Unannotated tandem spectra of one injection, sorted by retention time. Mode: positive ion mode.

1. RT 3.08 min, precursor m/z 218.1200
{"masses": [78.0361,79.0373,97.0282,99.0790,103.0200,120.0328,120.0513,120.0795,142.1178,148.0769,149.0777,150.0751,162.0999,176.1083,177.1145,184.1166,188.0357,203.0607], "heights": [0.406,0.057,0.053,0.390,0.202,0.027,0.031,0.050,0.053,0.197,0.045,0.043,0.041,1.000,0.062,0.053,0.051,0.027]}

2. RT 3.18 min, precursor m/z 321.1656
{"masses": [85.0633,97.0680,105.0681,115.0899,130.0652,160.0779,161.0789,162.0754,174.0941,178.0737,198.1181,202.0929,233.1519,237.1064,240.1032,250.0794,274.1065,321.1683], "heights": [0.041,0.030,0.022,0.027,0.042,1.000,0.069,0.023,0.023,0.030,0.025,0.024,0.022,0.147,0.024,0.023,0.024,0.130]}

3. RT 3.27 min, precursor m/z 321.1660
{"masses": [99.0776,107.0433,114.0894,146.0615,147.0625,148.0586,160.0794,166.0561,174.0933,175.0953,176.0875,223.0913,224.0879,251.1233,256.1924,257.1982,263.1583,321.1655], "heights": [0.059,0.014,0.018,1.000,0.079,0.077,0.040,0.038,0.992,0.093,0.068,0.216,0.038,0.124,0.053,0.022,0.017,0.249]}

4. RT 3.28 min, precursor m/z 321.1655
{"masses": [99.0789,100.0722,107.9893,120.0464,128.1053,146.0620,147.0643,148.0576,166.0531,174.0936,175.0961,176.0920,223.0928,224.0938,230.0791,251.1243,252.1219,321.1666], "heights": [0.041,0.012,0.017,0.013,0.013,0.718,0.036,0.017,0.018,1.000,0.047,0.039,0.130,0.015,0.011,0.118,0.019,0.194]}

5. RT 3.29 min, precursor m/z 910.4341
{"masses": [229.1527,292.1254,344.1801,360.1933,384.2303,405.2130,492.2527,536.2488,537.2440,591.2521,649.3232,654.2839,700.3147,796.3608,797.3531,798.3469,866.4551,910.4314], "heights": [0.034,0.070,0.033,0.030,0.028,0.094,0.026,0.069,0.032,0.031,0.057,0.026,0.026,0.026,0.210,0.144,0.029,1.000]}

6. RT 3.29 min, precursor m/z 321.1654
{"masses": [99.0745,133.1025,137.0993,142.1262,146.0617,147.0631,148.0560,156.9720,160.0793,167.0760,174.0937,175.0947,223.0950,251.1249,253.1262,287.1508,306.9250,321.1654], "heights": [0.044,0.034,0.030,0.056,1.000,0.057,0.136,0.035,0.044,0.030,0.909,0.117,0.168,0.083,0.036,0.039,0.032,0.211]}

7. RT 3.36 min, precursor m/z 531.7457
{"masses": [81.0686,156.0845,246.2919,259.0712,277.1443,280.0988,288.1213,293.1353,300.0912,337.1346,395.7117,433.6868,467.2262,467.7208,509.2522,523.2352,529.2821,531.7455], "heights": [0.055,0.055,0.058,0.053,0.085,0.059,0.130,0.064,0.061,0.058,0.056,0.149,0.191,0.061,0.055,0.083,0.059,1.000]}

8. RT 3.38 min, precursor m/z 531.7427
{"masses": [107.0481,128.0530,156.0307,188.0779,200.1485,218.0964,284.1276,288.1198,289.1203,331.6604,392.1726,398.2115,458.1881,465.2483,467.2149,467.7413,481.2532,531.7420], "heights": [0.110,0.098,0.098,0.119,0.146,0.094,0.152,0.189,0.104,0.101,0.098,0.094,0.104,0.152,0.192,0.171,0.094,1.000]}

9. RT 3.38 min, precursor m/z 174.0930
{"masses": [88.0177,99.0782,104.0062,108.9872,124.0982,128.1063,129.1057,132.0004,134.0498,139.0735,150.0117,174.0935], "heights": [0.011,0.155,0.012,0.011,0.009,0.016,0.009,0.015,0.007,0.015,0.027,1.000]}

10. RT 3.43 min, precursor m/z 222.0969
{"masses": [78.9652,90.9753,94.0272,96.0853,99.0795,101.0705,106.9983,124.0230,142.1239,154.0533,163.0828,166.9670,174.0934,175.0970,176.0840,176.9796,195.0627,222.0964], "heights": [0.070,0.031,0.024,0.016,0.119,0.013,0.124,0.222,0.024,0.014,0.016,0.017,1.000,0.098,0.024,0.013,0.012,0.033]}

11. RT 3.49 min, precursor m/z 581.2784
{"masses": [120.0811,199.0889,264.0899,282.0748,387.1749,396.2023,467.2159,474.2131,508.7385,523.2310,531.7476,532.2518,532.7533,537.3324,571.8221,572.7603,579.2974,581.2791], "heights": [0.085,0.062,0.075,0.072,0.064,0.061,0.120,0.068,0.082,0.061,0.125,0.084,0.079,0.061,0.064,0.072,0.087,1.000]}

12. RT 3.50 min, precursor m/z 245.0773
{"masses": [85.0641,98.0584,120.0790,127.1098,128.1133,154.0702,163.0273,177.0209,181.0942,191.0540,197.1264,198.0376,198.1277,202.1206,205.0945,205.1240,214.1052,245.0785], "heights": [0.064,0.157,0.343,0.074,0.091,0.088,0.083,0.066,0.069,0.064,0.142,0.076,0.069,0.118,0.061,0.074,0.074,1.000]}

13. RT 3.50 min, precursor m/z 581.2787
{"masses": [195.1140,213.1061,257.1215,258.1028,261.1506,370.1450,395.6917,467.7262,480.2396,523.2397,531.7474,532.1800,532.2458,532.7538,533.2546,566.5984,572.7678,581.2755], "heights": [0.050,0.044,0.051,0.050,0.046,0.054,0.119,0.076,0.045,0.104,0.389,0.053,0.098,0.057,0.045,0.053,0.062,1.000]}

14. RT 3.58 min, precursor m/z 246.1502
{"masses": [78.0391,98.0581,99.0814,107.0761,120.0783,120.9364,121.0824,146.0511,154.0680,155.0756,159.0881,163.8992,176.1090,178.1082,181.0953,191.9621,197.1255,205.0928], "heights": [0.213,0.056,0.280,0.069,0.362,0.048,0.080,0.046,0.121,0.059,0.054,0.056,1.000,0.056,0.058,0.050,0.052,0.056]}

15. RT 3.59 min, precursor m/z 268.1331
{"masses": [82.0257,95.0533,103.0529,165.0269,169.0942,191.9341,212.1617,215.0805,222.9453,227.1481,227.1722,228.1798,233.1591,235.0438,239.8169,241.1901,256.2983,268.1342], "heights": [0.023,0.045,0.025,0.022,0.022,0.024,0.037,0.044,0.032,0.033,0.165,0.025,0.024,0.023,0.039,0.026,0.034,1.000]}

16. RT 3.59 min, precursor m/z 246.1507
{"masses": [78.0349,85.0601,103.0508,120.0806,124.0818,126.0829,156.0856,159.0835,162.0078,171.0899,175.1323,176.0637,176.1100,197.1265,199.1508,205.0821,210.0427,244.2692], "heights": [0.069,0.047,0.054,0.172,0.064,0.052,0.047,0.073,0.051,0.082,0.054,0.047,1.000,0.154,0.054,0.052,0.058,0.064]}

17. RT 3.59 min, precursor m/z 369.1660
{"masses": [115.0626,120.0825,128.0604,159.1177,174.0614,174.0937,175.0980,181.0947,194.0641,195.0661,196.0600,208.1104,209.0625,236.9065,271.0955,283.0463,319.1743,348.1161], "heights": [0.062,0.094,0.064,0.068,0.068,0.744,0.098,0.077,1.000,0.284,0.100,0.117,0.077,0.070,0.190,0.083,0.066,0.077]}

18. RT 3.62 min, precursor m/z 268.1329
{"masses": [77.0368,93.0710,114.0493,124.0667,144.0634,156.9831,159.0221,162.1393,169.0227,169.0704,179.0579,225.1682,226.0973,235.0051,250.1041,257.1027,268.1334], "heights": [0.070,0.057,0.048,0.070,0.093,0.073,0.067,0.045,0.083,0.102,0.061,0.051,0.051,0.070,0.067,0.093,1.000]}

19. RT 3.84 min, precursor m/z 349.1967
{"masses": [116.0724,120.0817,149.1141,165.0116,174.0947,175.0973,180.0428,218.0916,222.0660,236.1106,251.1213,252.1178,305.1135,327.0303,327.0791,343.1613,347.1656,349.1927], "heights": [0.043,0.042,0.043,0.064,1.000,0.075,0.042,0.056,0.046,0.044,0.122,0.060,0.054,0.047,0.044,0.044,0.053,0.262]}

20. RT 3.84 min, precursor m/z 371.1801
{"masses": [86.0909,93.0688,117.0677,137.0751,154.0623,181.0150,203.0184,206.9722,230.0672,285.0051,285.8694,290.9611,317.0987,324.1411,331.1882,351.1123,353.2029,371.1791], "heights": [0.060,0.050,0.078,0.058,0.050,0.063,0.067,0.082,0.069,0.050,0.052,0.065,0.076,0.050,0.050,0.060,0.063,1.000]}

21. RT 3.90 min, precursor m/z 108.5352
{"masses": [77.9991,86.0033,87.0034,90.9037,95.0112,96.0082], "heights": [0.224,0.110,0.744,0.085,0.107,1.000]}

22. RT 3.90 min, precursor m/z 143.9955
{"masses": [79.0171,84.9601,88.0233,88.0662,89.0154,90.0186,97.0267,100.0304,101.0672,102.0358,102.9677,103.0886,111.0385,119.9545,120.0186,122.0192,134.0089,138.9903], "heights": [0.598,0.443,1.000,0.123,0.139,0.090,0.631,0.209,0.131,0.090,0.148,0.160,0.611,0.098,0.131,0.127,0.119,0.152]}

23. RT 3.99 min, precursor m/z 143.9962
{"masses": [79.0155,84.9575,88.0232,90.0174,97.0279,102.0323,111.0400,118.0645,121.9613,131.0364], "heights": [0.301,0.471,1.000,0.188,0.314,0.202,0.314,0.103,0.099,0.188]}

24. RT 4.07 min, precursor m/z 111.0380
{"masses": [77.9965,78.9998,79.0179,82.0633,87.0030,88.0216,90.9880,96.0065,97.0086,97.0255,100.0108], "heights": [0.141,0.165,0.302,0.090,1.000,0.741,0.160,0.821,0.278,0.778,0.151]}

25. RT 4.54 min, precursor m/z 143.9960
{"masses": [79.0176,84.9597,88.0226,88.0808,91.0227,97.0274,100.0278,100.1081,102.0379,109.0376,111.0119,111.0385,120.0170,121.9629], "heights": [0.426,0.044,1.000,0.046,0.028,0.429,0.024,0.019,0.048,0.052,0.023,0.190,0.027,0.018]}

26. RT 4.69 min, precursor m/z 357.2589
{"masses": [132.9282,158.9662,181.0183,209.0526,246.0835,258.0809,261.0799,262.9907,268.1153,288.9134,289.1758,296.0098,307.9577,309.0975,317.1166,340.1794,344.1753,357.2602], "heights": [0.028,0.039,0.029,0.028,0.057,0.034,0.060,0.029,0.028,0.072,0.112,0.032,0.039,0.032,0.029,0.034,0.035,1.000]}

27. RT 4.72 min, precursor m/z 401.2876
{"masses": [86.0922,99.9838,179.0865,182.9185,216.9215,220.9252,244.1741,245.0776,248.9701,281.9376,282.8911,288.2011,301.1684,313.1480,333.9552,356.8334,362.7144,401.2873], "heights": [0.116,0.097,0.112,0.083,0.105,0.101,0.119,0.083,0.097,0.101,0.094,0.072,0.072,0.076,0.083,0.079,0.090,1.000]}

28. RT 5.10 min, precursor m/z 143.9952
{"masses": [78.9960,79.0178,84.9588,85.0378,88.0219,88.0562,89.0179,90.0169,91.0302,97.0266,100.0333,102.0325,102.0651,109.0301,111.0386,120.0405,126.0449,129.0454], "heights": [0.050,0.434,0.135,0.044,1.000,0.050,0.048,0.042,0.044,0.429,0.163,0.080,0.039,0.074,0.389,0.050,0.038,0.069]}

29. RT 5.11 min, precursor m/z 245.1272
{"masses": [79.0526,97.0662,103.0559,107.9561,120.0777,125.0317,126.0263,140.9922,154.0698,162.0081,174.1358,185.1043,188.0085,197.1252,198.9818,202.0971,205.9877,245.1301], "heights": [0.092,0.095,0.164,0.092,0.351,0.174,0.102,0.197,0.305,0.098,0.115,0.092,0.092,0.187,0.102,0.141,0.125,1.000]}

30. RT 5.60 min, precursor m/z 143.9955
{"masses": [77.0101,79.0179,84.9598,88.0226,88.0612,91.0236,97.0275,100.0321,102.1027,104.1005,109.0340,111.0401,120.0410,121.9632,124.9411], "heights": [0.049,0.776,0.094,1.000,0.067,0.118,0.571,0.394,0.029,0.045,0.112,0.345,0.055,0.075,0.033]}

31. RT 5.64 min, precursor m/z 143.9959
{"masses": [79.0172,82.0185,84.9577,88.0242,90.0171,91.8597,97.0274,99.0235,100.0321,102.0300,111.0382,113.0325,121.9678], "heights": [0.949,0.237,0.195,0.864,0.441,0.313,0.788,0.254,0.246,0.110,1.000,0.280,0.246]}

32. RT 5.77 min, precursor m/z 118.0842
{"masses": [113.9641,118.0843], "heights": [0.154,1.000]}

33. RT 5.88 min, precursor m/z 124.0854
{"masses": [79.0150,81.0143,83.0581,84.9589,86.0209,88.0229,90.0193,91.0259,97.0280,98.0239,102.0207,124.0850], "heights": [0.080,0.111,0.074,0.074,0.056,0.191,0.072,0.085,0.159,0.096,0.066,1.000]}

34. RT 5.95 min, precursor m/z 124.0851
{"masses": [83.0577,97.0265,97.0772,101.0308,124.0860], "heights": [0.116,0.069,0.040,0.064,1.000]}

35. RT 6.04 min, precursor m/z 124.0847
{"masses": [79.0154,84.9623,89.0263,91.0289,92.0286,97.0268,107.0609,124.0845], "heights": [0.145,0.092,0.084,0.114,0.072,0.097,0.042,1.000]}

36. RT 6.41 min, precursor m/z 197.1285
{"masses": [87.9771,97.0280,98.0528,102.9424,113.9638,119.9508,124.1089,133.9759,138.0587,138.1019,138.9524,143.9938,154.9602,157.1072,158.1524,172.9766,174.9882], "heights": [0.250,0.321,0.214,0.357,0.321,0.446,0.321,1.000,0.196,0.428,0.607,0.375,0.393,0.357,0.535,0.589,0.303]}

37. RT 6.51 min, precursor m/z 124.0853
{"masses": [83.0589,84.9601,102.9690,103.1084,113.0342,124.0856], "heights": [0.069,0.086,0.038,0.071,0.071,1.000]}

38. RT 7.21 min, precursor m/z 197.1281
{"masses": [79.0520,80.9505,138.0633,148.9579,149.9730,155.0741,155.9189,156.0449,184.0710,197.1284], "heights": [0.074,0.124,0.064,0.060,0.090,0.077,0.067,0.120,0.077,1.000]}

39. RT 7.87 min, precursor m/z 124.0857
{"masses": [83.0433,124.0854], "heights": [0.115,1.000]}

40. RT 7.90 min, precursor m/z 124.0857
{"masses": [83.0604,124.0852], "heights": [0.034,1.000]}

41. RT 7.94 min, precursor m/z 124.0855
{"masses": [82.0525,124.0848], "heights": [0.114,1.000]}

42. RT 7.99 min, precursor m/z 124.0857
{"masses": [83.0563,124.0860], "heights": [0.029,1.000]}

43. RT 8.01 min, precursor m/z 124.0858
{"masses": [107.0615,124.0861], "heights": [0.060,1.000]}

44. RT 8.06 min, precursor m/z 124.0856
{"masses": [83.0606,97.0761,124.0849], "heights": [0.111,0.030,1.000]}

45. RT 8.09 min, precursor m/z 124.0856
{"masses": [82.0503,82.9395,83.0575,107.0532,108.0631,116.9737,124.0859], "heights": [0.104,0.029,0.077,0.032,0.032,0.022,1.000]}

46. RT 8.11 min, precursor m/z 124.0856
{"masses": [82.0479,83.0602,107.0585,124.0862], "heights": [0.109,0.087,0.067,1.000]}

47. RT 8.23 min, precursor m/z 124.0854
{"masses": [80.0508,82.0509,83.0604,124.0862], "heights": [0.012,0.065,0.058,1.000]}

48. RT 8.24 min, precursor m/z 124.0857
{"masses": [82.9466,84.0449,84.0614,108.0804,124.0856], "heights": [0.024,0.024,0.023,0.033,1.000]}

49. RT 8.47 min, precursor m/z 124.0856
{"masses": [83.0611,124.0848], "heights": [0.109,1.000]}

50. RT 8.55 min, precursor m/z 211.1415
{"masses": [99.0632,112.0471,115.0531,123.0880,130.9333,137.9657,138.1259,169.0310,183.1401,186.9978,209.1241,211.1446], "heights": [0.062,0.058,0.055,0.110,0.058,0.058,0.058,0.075,0.078,0.078,0.036,1.000]}

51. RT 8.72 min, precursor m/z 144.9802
{"masses": [85.0395,104.0462,121.9647,123.9644,131.9600,144.9836], "heights": [0.109,0.046,1.000,0.072,0.135,0.181]}

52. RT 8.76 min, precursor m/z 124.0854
{"masses": [83.0585,84.0435,107.0604,124.0855], "heights": [0.028,0.018,0.038,1.000]}

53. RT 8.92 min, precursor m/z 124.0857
{"masses": [82.0528,83.0591,97.0454,124.0861], "heights": [0.029,0.086,0.030,1.000]}

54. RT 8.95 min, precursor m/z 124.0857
{"masses": [83.0425,83.0593,84.0444,97.0750,107.0603,124.0851], "heights": [0.016,0.028,0.016,0.020,0.017,1.000]}

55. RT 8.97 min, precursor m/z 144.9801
{"masses": [85.0371,86.0416,100.1046,104.0418,104.0595,121.9651,122.9763,123.8865,123.9611,129.0338,144.9803], "heights": [0.059,0.068,0.063,0.118,0.045,1.000,0.052,0.034,0.215,0.054,0.251]}

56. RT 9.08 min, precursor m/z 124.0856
{"masses": [83.0599,89.0334,107.0575,124.0848], "heights": [0.026,0.024,0.028,1.000]}

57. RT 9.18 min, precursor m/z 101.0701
{"masses": [83.0850,101.0704], "heights": [0.126,1.000]}

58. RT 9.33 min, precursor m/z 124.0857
{"masses": [83.0576,107.0616,124.0861], "heights": [0.026,0.025,1.000]}

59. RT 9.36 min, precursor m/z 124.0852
{"masses": [123.0897,124.0581,124.0846], "heights": [0.174,0.028,1.000]}

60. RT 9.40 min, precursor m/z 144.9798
{"masses": [85.0386,104.0607,116.9503,121.9653,123.9628,131.9622,133.9599,144.9799], "heights": [0.235,0.098,0.051,1.000,0.214,0.225,0.076,0.475]}

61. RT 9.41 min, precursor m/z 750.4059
{"masses": [219.0936,333.0630,449.1295,449.1636,471.1432,473.1406,679.3602,693.3523,694.3656,695.3414,695.3979,696.3491,709.3830,710.3825,711.3798,712.3907,713.3992,750.4101], "heights": [0.055,0.046,0.069,0.046,0.054,0.054,0.042,0.045,0.056,0.055,0.042,0.078,1.000,0.434,0.380,0.235,0.047,0.043]}

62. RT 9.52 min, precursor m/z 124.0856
{"masses": [83.0588,124.0856], "heights": [0.035,1.000]}

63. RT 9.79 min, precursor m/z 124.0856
{"masses": [83.0595,124.0856], "heights": [0.077,1.000]}

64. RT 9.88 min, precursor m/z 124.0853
{"masses": [82.0636,83.0548,84.0361,107.0726,124.0852], "heights": [0.023,0.037,0.030,0.037,1.000]}

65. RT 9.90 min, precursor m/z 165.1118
{"masses": [83.0586,103.0510,109.0629,122.0839,123.0538,123.0826,124.0713,125.0802,125.1058,125.9642,148.0892,149.0840,165.1139], "heights": [0.071,0.120,0.091,0.112,0.154,0.071,0.050,0.141,0.104,0.079,0.095,0.112,1.000]}

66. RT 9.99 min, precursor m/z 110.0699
{"masses": [87.0008,94.0645,110.0709], "heights": [0.051,0.024,1.000]}

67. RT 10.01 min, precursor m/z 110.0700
{"masses": [87.0028,93.0422,96.0093,98.0141,105.0152,110.0702], "heights": [0.088,0.057,0.135,0.047,0.057,1.000]}

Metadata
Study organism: Homo sapiens
Mass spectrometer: maXis
Medium: brain heart infusion broth
Strain: Megasphaera sp. DNF00912
Material: culture supernatant
Extract: SPE, 100% methanol elution
Method: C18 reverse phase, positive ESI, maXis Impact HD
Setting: anaerobic
Title: HMP cultures full set
